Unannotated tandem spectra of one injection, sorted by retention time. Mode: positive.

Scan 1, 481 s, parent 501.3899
499.3199 4
499.3799 4
501.3911 100

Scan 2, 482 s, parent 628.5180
133.0898 100
177.1195 41
337.1161 46
441.3393 39
611.4908 54
625.3416 38
625.3998 51

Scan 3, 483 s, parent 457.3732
107.0875 6
123.1187 5
133.1049 8
135.1220 6
149.0643 9
149.1378 7
159.1246 7
161.1359 4
173.1350 5
175.1536 10
193.1655 6
215.1488 10
283.2127 6
403.3522 7
421.3591 55
422.3577 24
423.3658 8
437.3466 9
438.3604 6
439.3698 19
440.3750 7
455.3645 100

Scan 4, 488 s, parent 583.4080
133.0890 3
227.1396 2
267.1633 2
337.1177 2
483.3705 2
484.3910 2
580.3971 2
581.3653 3
581.4124 3
583.4080 100

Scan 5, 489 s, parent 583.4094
89.0622 2
177.1147 2
227.1348 2
267.1618 2
483.3774 2
505.3431 2
580.3974 2
580.9068 2
581.3826 2
583.4087 100

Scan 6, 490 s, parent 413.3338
173.1400 4
366.4187 16
378.4173 9
379.4276 4
396.4318 34
397.4350 10
413.3358 100

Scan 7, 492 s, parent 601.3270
159.0217 1
177.0328 3
179.0719 11
180.0775 1
197.0830 1
213.0318 1
215.0483 1
241.0314 1
259.0411 15
260.0434 2
315.1053 41
316.1084 6
333.1176 1
369.1158 1
371.1349 1
397.1181 1
415.1226 1
427.1967 1
443.1924 5
445.2079 2
471.1878 10
472.1914 2
489.1974 1
499.2562 12
500.2613 3
501.2723 5
502.2769 1
527.2516 18
528.2568 5
545.2617 15
546.2679 4
547.2724 1
601.3274 100

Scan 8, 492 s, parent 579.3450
152.9976 8
162.9830 8
180.9939 44
181.9986 2
188.9980 3
191.0155 2
199.0050 9
216.9964 6
219.0109 6
235.0063 32
236.0095 4
237.0595 8
244.9898 20
245.9953 2
263.0022 100
264.0036 8
275.0775 3
281.0139 3
291.0717 5
293.1262 3
319.0663 16
337.0768 4
347.1353 3
375.1325 6
393.1414 5
449.2038 8
576.4220 2

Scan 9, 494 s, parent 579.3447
145.0079 3
152.9984 8
162.9842 7
180.9943 47
189.0006 2
191.0148 3
199.0053 8
207.0109 3
216.9945 9
219.0109 9
235.0067 41
236.0092 3
237.0579 7
244.9918 18
245.9944 2
263.0022 100
264.0065 8
265.0079 2
275.0753 2
281.0149 3
291.0678 4
293.1231 3
319.0652 12
337.0788 4
375.1299 4
393.1404 5
449.2043 7

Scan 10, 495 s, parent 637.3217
147.1192 7
189.1699 2
239.0521 5
295.1173 3
337.0315 25
338.0353 2
393.0961 35
394.0995 6
469.1300 7
525.1942 33
526.1971 9
581.2583 100
582.2612 30
583.2654 7
637.3223 41

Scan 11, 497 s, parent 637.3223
147.1193 8
189.1679 3
239.0524 4
295.1164 3
337.0319 31
338.0353 4
393.0965 40
394.0984 6
469.1302 6
525.1934 35
526.1959 9
581.2578 100
582.2611 33
583.2635 6
637.3211 41

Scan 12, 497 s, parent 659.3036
337.1105 2
657.4664 14
659.3047 100

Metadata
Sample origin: Homo sapiens
MS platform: maXis
Preparation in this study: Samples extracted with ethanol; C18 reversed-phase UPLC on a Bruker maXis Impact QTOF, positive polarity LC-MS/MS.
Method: C18 RP-UPLC maXis Impact positive mode
Clinical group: healthy late preterm infant
Material: skin swab
Accession: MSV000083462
